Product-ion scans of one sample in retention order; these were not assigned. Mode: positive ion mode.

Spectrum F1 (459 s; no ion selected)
moderate (5-30%): 740.6426	813.5373	840.6150. intense (>30%): 680.4340	766.5593	788.5487	812.5622	816.5729	767.5651	681.4686.

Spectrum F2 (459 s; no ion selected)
moderate (5-30%): 740.5772	813.5486	789.5604. intense (>30%): 680.4424	766.5641	788.5616	812.5540	816.5978	767.5585	681.4494.

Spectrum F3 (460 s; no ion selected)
moderate (5-30%): 840.5704	814.6057. intense (>30%): 680.4442	766.5707	816.5969	788.5703	812.5599	767.6436	681.5451	740.5521.

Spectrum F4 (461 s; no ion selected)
moderate (5-30%): 740.5393	794.6871	814.5952. intense (>30%): 680.4463	766.5865	788.5783	812.5685	816.5950	681.4561	767.5857.

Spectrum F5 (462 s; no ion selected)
moderate (5-30%): 794.5939	814.5759. intense (>30%): 680.4507	766.5694	788.5557	812.5621	816.5978	681.4372	767.5848	740.5496.

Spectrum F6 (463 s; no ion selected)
moderate (5-30%): 767.5657	740.5432	813.5448	840.5881. intense (>30%): 680.4542	766.5714	788.5625	812.5607	816.5960	681.4514.

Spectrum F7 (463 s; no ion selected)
moderate (5-30%): 740.5436	794.6273	840.5861. intense (>30%): 680.4379	766.5807	788.5521	812.5568	816.5771	767.5670	681.4600.

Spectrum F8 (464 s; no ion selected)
moderate (5-30%): 794.6290	840.5918. intense (>30%): 680.4528	766.5734	812.5441	816.5978	788.6320	681.4481	767.5626	740.5811.

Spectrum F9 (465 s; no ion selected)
moderate (5-30%): 767.5620	740.5490	794.5821	840.5834. intense (>30%): 680.4348	766.5764	788.5475	816.5907	812.5621	681.4488.

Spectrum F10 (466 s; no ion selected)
moderate (5-30%): 794.6249	813.5671. intense (>30%): 680.4476	766.5623	788.5623	816.5839	812.5477	681.4296	767.5799	740.5461.

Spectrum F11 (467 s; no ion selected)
moderate (5-30%): 813.5579	814.5678. intense (>30%): 680.4443	766.5641	788.6406	812.5567	740.5643	816.5922	681.4535	767.5723.

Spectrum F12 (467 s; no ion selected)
moderate (5-30%): 740.5339	814.5846	794.5891. intense (>30%): 680.4456	766.5654	788.5576	812.5586	816.5775	681.4398	767.6451.

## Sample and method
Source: Mus musculus
Acquired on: TSQ Altis
Sample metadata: treatment: PLX5622 diet (microglial depletion); material: cerebrum (brain); chromatography: None (Direct infusion); sample source: Cerebrum
Dataset: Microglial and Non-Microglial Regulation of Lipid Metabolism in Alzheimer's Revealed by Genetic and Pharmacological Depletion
